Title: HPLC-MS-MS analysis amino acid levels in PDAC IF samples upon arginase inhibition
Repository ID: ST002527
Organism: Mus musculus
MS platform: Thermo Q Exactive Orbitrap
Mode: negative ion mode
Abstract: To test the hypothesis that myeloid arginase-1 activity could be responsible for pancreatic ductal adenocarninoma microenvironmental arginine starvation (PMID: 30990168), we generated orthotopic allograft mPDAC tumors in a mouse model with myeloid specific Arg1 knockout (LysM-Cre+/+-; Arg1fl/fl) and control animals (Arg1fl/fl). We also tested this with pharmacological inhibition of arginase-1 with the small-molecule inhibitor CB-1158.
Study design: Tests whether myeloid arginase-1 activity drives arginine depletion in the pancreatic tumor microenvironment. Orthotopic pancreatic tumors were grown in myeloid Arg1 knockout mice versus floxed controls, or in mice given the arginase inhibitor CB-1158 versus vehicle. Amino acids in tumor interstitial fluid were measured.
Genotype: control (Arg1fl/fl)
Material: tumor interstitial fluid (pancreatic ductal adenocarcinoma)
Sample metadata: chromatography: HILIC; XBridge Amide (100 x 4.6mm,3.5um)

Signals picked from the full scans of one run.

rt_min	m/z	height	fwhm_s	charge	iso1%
8.97	344.006	5.4e4	9	-	-
8.97	230.007	5.1e4	16	-	-
8.97	145.074	4.5e4	6	-	-
8.97	119.030	4.2e4	13	-	-
8.97	138.020	3.3e4	16	-	-
8.97	126.056	2.8e4	7	-	-
8.99	325.175	3.0e5	10	-	-
8.99	175.025	1.7e5	7	-	-
8.99	89.015	1.5e5	16	-	-
8.99	112.040	1.2e5	100	-	-
8.99	312.026	1.0e5	14	-	-
8.99	289.068	8.8e4	7	-	-
8.99	351.119	8.0e4	9	-	-
8.99	432.118	6.6e4	7	-	-
8.99	169.877	6.4e4	10	-	-
8.99	185.057	5.1e4	9	-	-
8.99	390.294	3.5e4	22	-	-
8.99	108.029	3.1e4	14	-	-
8.99	165.075	2.6e4	16	-	-
8.99	89.006	2.5e4	16	-	-
9.01	215.082	5.8e5	9	-	-
9.01	238.892	4.6e5	10	-	-
9.01	114.020	2.9e5	17	-	-
9.01	203.067	2.8e5	9	-	-
9.01	226.996	1.8e5	16	-	-
9.01	78.959	9.5e4	16	-	-
9.01	95.025	8.7e4	16	-	-
9.01	358.214	6.0e4	7	-	-
9.01	166.984	5.3e4	19	-	-
9.01	178.852	4.5e4	10	-	-
9.04	113.036	6.2e5	10	-	-
9.04	296.038	5.7e5	7	1	8
9.04	180.102	4.5e5	12	-	-
9.04	377.086	3.7e5	7	-	-
9.04	83.025	3.3e5	17	-	-
9.04	261.108	2.8e5	13	-	-
9.04	343.186	2.7e5	7	-	-
9.04	334.175	2.2e5	7	-	-
9.04	354.201	1.9e5	7	-	-
9.04	397.174	1.7e5	7	-	-
